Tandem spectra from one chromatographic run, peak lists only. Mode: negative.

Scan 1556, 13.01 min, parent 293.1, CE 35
275.9 (19), 275.0 (100), 264.7 (13), 251.0 (8), 250.1 (18), 249.1 (19), 247.9 (28), 246.8 (36), 224.4 (9), 223.7 (29), 218.9 (66), 191.0 (16), 178.8 (13), 165.0 (19), 162.9 (74), 161.0 (9), 156.9 (30), 130.9 (68), 118.9 (58), 113.0 (65), 100.9 (45), 89.0 (24)

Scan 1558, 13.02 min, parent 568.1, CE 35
522.7 (9), 521.8 (15), 520.7 (9), 484.8 (9), 484.0 (5), 431.9 (4), 416.9 (4), 416.2 (10), 347.8 (100), 304.0 (20), 219.0 (6), 207.1 (22)

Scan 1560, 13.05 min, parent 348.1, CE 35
305.0 (5), 304.0 (100), 290.8 (27), 208.1 (4), 207.0 (91)

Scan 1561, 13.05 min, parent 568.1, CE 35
521.5 (39), 510.8 (4), 500.8 (6), 499.9 (3), 498.8 (5), 484.6 (3), 416.1 (11), 348.8 (6), 347.9 (100), 324.9 (5), 322.9 (4), 304.0 (16), 218.7 (3), 206.9 (24)

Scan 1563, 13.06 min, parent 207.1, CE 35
189.0 (15), 174.1 (16), 173.0 (85), 163.9 (6), 163.0 (24), 162.0 (6), 161.0 (100), 145.9 (3), 134.0 (3), 73.9 (21)

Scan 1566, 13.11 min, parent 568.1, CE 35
548.5 (4), 522.7 (6), 521.8 (20), 520.7 (7), 500.7 (6), 499.8 (4), 498.6 (5), 483.7 (6), 480.2 (4), 432.9 (3), 416.5 (6), 415.8 (8), 348.9 (8), 348.0 (100), 347.4 (25), 304.0 (21), 219.0 (5), 207.1 (24)

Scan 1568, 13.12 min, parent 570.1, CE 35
524.9 (3), 523.7 (10), 523.0 (7), 522.3 (4), 502.0 (5), 486.8 (5), 484.8 (7), 349.9 (5), 348.8 (28), 347.8 (100), 304.0 (8), 207.0 (16)

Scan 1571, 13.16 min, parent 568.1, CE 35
522.9 (9), 521.9 (26), 500.7 (8), 484.4 (7), 431.8 (4), 416.8 (5), 415.9 (5), 348.9 (6), 347.8 (100), 304.0 (22), 207.1 (17)

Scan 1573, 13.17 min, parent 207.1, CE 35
189.0 (10), 174.0 (9), 173.0 (97), 162.9 (24), 161.9 (9), 161.0 (100), 145.9 (4), 73.9 (22)

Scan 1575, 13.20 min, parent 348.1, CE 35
305.0 (8), 304.0 (92), 290.9 (29), 208.0 (5), 207.0 (100)

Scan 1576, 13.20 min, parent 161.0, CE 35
161.0 (100), 143.2 (7), 134.1 (7), 132.8 (13), 131.2 (16), 129.9 (6), 129.1 (4), 126.0 (7), 125.0 (54), 117.1 (11), 112.9 (13), 101.1 (4), 98.9 (5), 97.0 (9), 88.9 (10), 83.0 (3), 72.9 (7), 71.0 (7)

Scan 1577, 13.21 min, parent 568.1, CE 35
549.1 (3), 522.9 (7), 521.7 (23), 520.9 (17), 510.8 (4), 508.6 (5), 500.8 (15), 499.7 (5), 498.9 (9), 484.9 (4), 484.1 (7), 482.8 (6), 432.6 (4), 416.8 (5), 348.8 (5), 347.9 (100), 347.0 (5), 304.0 (17), 207.1 (27)

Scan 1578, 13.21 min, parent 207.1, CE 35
189.0 (10), 174.0 (9), 173.0 (100), 163.8 (5), 162.9 (29), 161.9 (5), 161.0 (95), 145.9 (6), 134.1 (4), 74.0 (25)

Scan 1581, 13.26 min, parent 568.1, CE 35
522.8 (4), 521.8 (19), 520.9 (5), 510.7 (6), 508.9 (3), 500.7 (7), 499.7 (5), 498.9 (3), 484.9 (3), 484.1 (6), 416.0 (3), 348.6 (3), 347.8 (100), 347.2 (9), 322.7 (6), 307.2 (4), 304.1 (16), 218.8 (5), 206.9 (18)

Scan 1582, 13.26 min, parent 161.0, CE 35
160.9 (100), 143.0 (20), 142.0 (2), 132.9 (9), 131.0 (24), 125.0 (78), 117.0 (9), 116.0 (12), 113.0 (30), 103.0 (4), 101.0 (8), 88.9 (4), 84.9 (10), 58.8 (5)

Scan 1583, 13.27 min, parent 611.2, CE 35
565.8 (19), 564.7 (100), 542.8 (5), 527.8 (3), 526.7 (5), 404.1 (4), 403.2 (25)

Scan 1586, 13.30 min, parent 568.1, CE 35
550.4 (6), 522.7 (5), 521.5 (22), 509.1 (6), 500.7 (10), 498.8 (3), 484.8 (5), 484.0 (6), 471.2 (4), 432.4 (8), 416.3 (5), 349.1 (6), 348.0 (100), 347.4 (16), 304.1 (29), 219.0 (7), 207.0 (32)

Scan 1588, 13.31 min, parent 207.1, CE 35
189.1 (8), 174.0 (13), 172.9 (100), 164.0 (7), 163.0 (30), 161.9 (5), 160.9 (86), 146.0 (7), 139.0 (5), 73.8 (22)

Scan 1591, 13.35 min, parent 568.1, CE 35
550.5 (5), 522.9 (4), 521.9 (9), 521.0 (5), 500.4 (4), 499.6 (4), 498.8 (5), 483.0 (3), 416.9 (4), 349.0 (4), 347.8 (100), 304.1 (17), 218.9 (4), 206.9 (17)

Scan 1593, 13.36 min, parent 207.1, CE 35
189.1 (15), 173.9 (5), 173.0 (100), 164.0 (5), 163.0 (25), 162.2 (7), 160.9 (93), 146.0 (4), 139.0 (3), 73.9 (24)

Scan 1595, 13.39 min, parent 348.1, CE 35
305.1 (6), 304.0 (100), 291.0 (31), 208.1 (4), 207.0 (95)

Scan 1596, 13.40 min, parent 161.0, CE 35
161.0 (100), 142.8 (17), 132.0 (6), 131.0 (32), 124.9 (61), 118.9 (2), 117.0 (7), 113.9 (5), 113.0 (33), 100.9 (20), 97.9 (2), 97.0 (3), 89.0 (3), 87.0 (3), 85.1 (5), 59.1 (2)

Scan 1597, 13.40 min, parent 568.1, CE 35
522.9 (7), 521.8 (11), 510.7 (4), 500.7 (7), 499.8 (6), 498.7 (4), 484.5 (3), 482.8 (4), 432.8 (5), 416.8 (8), 347.8 (100), 322.9 (5), 304.1 (20), 219.0 (3), 207.1 (15)

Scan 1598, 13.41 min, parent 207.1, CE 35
189.0 (11), 174.0 (7), 173.1 (100), 163.9 (4), 163.0 (22), 162.0 (12), 160.9 (87), 134.1 (4), 73.9 (26)

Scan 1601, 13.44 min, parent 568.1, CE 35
548.5 (5), 522.7 (4), 521.7 (15), 520.7 (4), 500.9 (3), 500.2 (4), 484.8 (6), 482.4 (5), 432.9 (3), 348.8 (7), 347.8 (100), 304.0 (16), 218.8 (7), 207.0 (23)

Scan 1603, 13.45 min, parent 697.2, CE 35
678.3 (9), 653.2 (60), 651.8 (13), 651.1 (22), 650.3 (23), 649.1 (16), 640.7 (30), 620.2 (11), 619.1 (27), 601.5 (19), 600.3 (36), 599.3 (100), 593.1 (66), 582.0 (10), 575.3 (9), 567.8 (16), 537.9 (22), 423.0 (8), 373.3 (8), 348.0 (60), 303.8 (15), 207.0 (23)

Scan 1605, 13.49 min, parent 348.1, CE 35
305.0 (8), 304.0 (100), 290.8 (27), 278.9 (4), 208.1 (4), 207.0 (97)

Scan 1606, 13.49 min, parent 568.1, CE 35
522.6 (5), 521.8 (24), 500.7 (5), 482.7 (3), 432.7 (3), 416.8 (3), 348.9 (3), 347.9 (100), 347.2 (7), 304.1 (14), 219.0 (3), 207.9 (3), 207.1 (31)

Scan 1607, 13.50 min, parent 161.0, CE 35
160.9 (100), 143.0 (7), 133.2 (6), 131.8 (4), 131.0 (20), 129.4 (4), 124.9 (62), 114.1 (2), 112.9 (29), 104.1 (3), 102.8 (3), 101.0 (12), 99.0 (5), 93.1 (2), 89.1 (6), 86.1 (5), 84.9 (7), 72.9 (5), 59.0 (5)

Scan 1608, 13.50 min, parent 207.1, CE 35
189.1 (6), 174.0 (9), 173.0 (100), 164.9 (3), 163.8 (7), 163.0 (31), 162.0 (5), 161.1 (86), 145.9 (5), 73.9 (22)

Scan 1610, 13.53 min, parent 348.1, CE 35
305.0 (7), 304.0 (100), 290.9 (27), 278.8 (3), 208.0 (5), 207.0 (95)

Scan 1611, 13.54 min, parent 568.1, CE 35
550.4 (3), 537.2 (4), 521.9 (27), 500.8 (5), 499.8 (6), 484.7 (7), 415.9 (4), 348.9 (8), 347.9 (100), 304.0 (18), 219.0 (5), 207.0 (22)

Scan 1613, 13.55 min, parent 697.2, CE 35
679.2 (14), 653.1 (59), 651.6 (44), 650.7 (24), 649.6 (28), 640.8 (35), 628.7 (22), 619.0 (75), 612.6 (14), 601.4 (22), 600.5 (48), 599.3 (100), 594.0 (30), 593.0 (69), 574.9 (24), 539.1 (22), 537.9 (67), 515.0 (21), 494.1 (25), 459.9 (16), 347.9 (63), 206.9 (23)

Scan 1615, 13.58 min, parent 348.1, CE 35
305.0 (5), 304.0 (100), 290.9 (27), 279.0 (3), 207.0 (98)

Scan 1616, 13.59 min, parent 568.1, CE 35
522.7 (8), 521.7 (20), 500.7 (7), 499.7 (4), 498.7 (6), 488.5 (3), 484.7 (5), 482.8 (5), 415.7 (3), 348.9 (9), 347.9 (100), 304.0 (12), 219.0 (6), 207.0 (33)

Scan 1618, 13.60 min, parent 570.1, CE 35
547.2 (3), 526.0 (4), 524.0 (14), 523.0 (10), 522.0 (5), 512.9 (4), 511.2 (7), 502.6 (7), 501.0 (4), 494.9 (8), 484.8 (4), 349.7 (10), 348.9 (34), 347.9 (100), 304.9 (5), 304.0 (16), 208.0 (6), 207.1 (17)

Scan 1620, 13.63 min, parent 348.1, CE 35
305.1 (6), 303.9 (100), 290.8 (27), 208.0 (4), 207.0 (99)

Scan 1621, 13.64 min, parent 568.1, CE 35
549.8 (3), 522.6 (5), 521.7 (18), 520.8 (4), 484.7 (5), 415.9 (3), 348.9 (9), 347.8 (100), 304.2 (19), 219.0 (8), 207.0 (14)

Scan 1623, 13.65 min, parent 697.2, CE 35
675.2 (9), 672.6 (12), 653.3 (28), 651.8 (20), 651.0 (16), 649.7 (14), 640.8 (33), 638.8 (18), 629.5 (10), 628.6 (17), 618.9 (29), 601.3 (15), 600.5 (43), 599.4 (100), 594.2 (13), 593.0 (66), 567.8 (12), 538.0 (27), 497.3 (11), 481.7 (11), 347.9 (58), 304.0 (27)

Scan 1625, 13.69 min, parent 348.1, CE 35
305.0 (7), 304.0 (100), 290.8 (26), 278.9 (3), 208.1 (4), 207.0 (96)

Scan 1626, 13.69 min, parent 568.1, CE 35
523.8 (5), 522.7 (5), 521.6 (18), 520.7 (10), 500.4 (7), 498.7 (4), 484.5 (6), 482.8 (3), 416.9 (8), 416.0 (3), 348.6 (9), 347.8 (100), 323.9 (4), 322.9 (4), 304.1 (16), 218.9 (6), 207.0 (20)

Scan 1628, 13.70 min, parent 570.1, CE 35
551.9 (4), 550.8 (4), 524.7 (5), 523.8 (20), 522.6 (6), 512.9 (5), 502.9 (4), 486.8 (4), 484.8 (4), 419.1 (5), 416.4 (4), 409.0 (4), 350.0 (8), 348.9 (33), 347.8 (100), 346.8 (4), 304.0 (17), 220.9 (8), 208.0 (3), 207.1 (21)

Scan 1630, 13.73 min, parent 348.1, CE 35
305.1 (4), 304.0 (100), 290.9 (27), 278.9 (3), 208.1 (4), 207.0 (96)

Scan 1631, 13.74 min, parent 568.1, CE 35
530.9 (3), 529.4 (6), 523.0 (5), 521.9 (11), 521.1 (5), 508.7 (4), 500.8 (7), 484.3 (6), 470.9 (4), 348.7 (7), 347.8 (100), 304.1 (19), 218.9 (4), 207.1 (13)

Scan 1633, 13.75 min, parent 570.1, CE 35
552.2 (4), 525.0 (5), 523.9 (20), 522.8 (6), 521.8 (5), 512.8 (3), 502.9 (3), 502.1 (7), 500.4 (6), 486.6 (4), 484.8 (4), 433.9 (5), 432.7 (4), 426.8 (3), 418.7 (4), 416.9 (9), 409.0 (3), 350.0 (7), 349.1 (18), 347.9 (100), 304.1 (26), 207.0 (21)

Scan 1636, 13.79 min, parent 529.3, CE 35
419.2 (4), 408.2 (12), 407.2 (43), 366.2 (25), 365.2 (100)

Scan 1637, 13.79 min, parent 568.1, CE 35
531.5 (4), 530.2 (9), 529.3 (18), 522.8 (7), 521.8 (21), 520.9 (11), 510.9 (3), 484.7 (3), 483.7 (3), 445.4 (4), 348.9 (5), 347.8 (100), 304.0 (31), 219.0 (5), 207.1 (18)

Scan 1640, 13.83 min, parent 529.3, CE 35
419.3 (4), 408.2 (9), 407.2 (43), 366.2 (23), 365.2 (100)

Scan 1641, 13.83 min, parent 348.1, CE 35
304.9 (6), 304.0 (100), 290.8 (28), 279.0 (3), 208.0 (3), 207.0 (93)

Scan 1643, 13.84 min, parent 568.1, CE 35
549.2 (16), 531.4 (7), 530.3 (18), 529.3 (52), 522.7 (7), 521.8 (13), 520.6 (3), 510.6 (6), 500.1 (4), 498.7 (6), 484.6 (18), 482.7 (5), 455.1 (3), 445.3 (12), 349.1 (4), 348.0 (100), 347.0 (8), 323.0 (3), 304.1 (23), 207.0 (16)

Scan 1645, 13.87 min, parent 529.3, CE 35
419.4 (4), 408.3 (9), 407.3 (41), 366.2 (22), 365.2 (100)

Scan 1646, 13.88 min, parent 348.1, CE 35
305.0 (7), 304.0 (100), 290.8 (28), 278.9 (3), 208.1 (5), 207.0 (100)

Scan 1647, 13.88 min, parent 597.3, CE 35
552.1 (6), 551.2 (100), 528.9 (3)

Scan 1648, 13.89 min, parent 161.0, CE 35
160.9 (100), 142.8 (1), 142.0 (2), 141.0 (2), 133.1 (7), 132.3 (2), 131.0 (17), 130.3 (6), 126.9 (2), 124.9 (32), 116.8 (2), 115.9 (10), 113.0 (14), 100.9 (2), 99.0 (2), 88.9 (13), 84.9 (2), 73.0 (6), 58.9 (5)

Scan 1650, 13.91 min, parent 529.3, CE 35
419.3 (3), 408.3 (10), 407.2 (39), 366.2 (20), 365.2 (100)

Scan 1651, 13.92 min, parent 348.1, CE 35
305.0 (8), 304.0 (100), 290.9 (29), 208.1 (4), 206.9 (98)

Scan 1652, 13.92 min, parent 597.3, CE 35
551.2 (100), 528.9 (5), 460.8 (3)

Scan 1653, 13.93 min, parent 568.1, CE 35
550.3 (9), 549.2 (14), 548.0 (4), 531.3 (12), 530.2 (20), 529.3 (67), 522.0 (20), 521.2 (10), 508.8 (7), 500.8 (6), 499.2 (3), 492.1 (5), 484.8 (4), 482.5 (5), 416.9 (3), 416.1 (3), 349.0 (3), 347.8 (100), 322.9 (5), 304.1 (7), 219.0 (6), 207.1 (15)

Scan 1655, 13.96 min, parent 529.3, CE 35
419.2 (3), 408.2 (9), 407.2 (39), 366.2 (23), 365.2 (100)

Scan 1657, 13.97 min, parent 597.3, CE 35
551.2 (100), 529.9 (4), 529.3 (4), 528.6 (5), 460.8 (3), 348.0 (5), 249.1 (5)

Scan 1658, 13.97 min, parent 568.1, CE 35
548.9 (10), 531.3 (5), 530.4 (5), 529.3 (28), 522.8 (9), 521.8 (26), 520.6 (7), 510.5 (4), 500.7 (5), 499.9 (4), 498.7 (5), 487.3 (4), 484.6 (6), 456.2 (4), 445.3 (6), 416.1 (4), 348.8 (7), 347.9 (100), 322.7 (4), 304.2 (11), 218.9 (5), 207.0 (14)

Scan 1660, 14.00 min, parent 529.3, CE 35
419.3 (4), 408.3 (10), 407.2 (39), 366.2 (20), 365.2 (100)

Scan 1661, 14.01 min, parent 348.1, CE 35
305.2 (6), 304.0 (100), 290.9 (27), 208.1 (5), 207.0 (96)
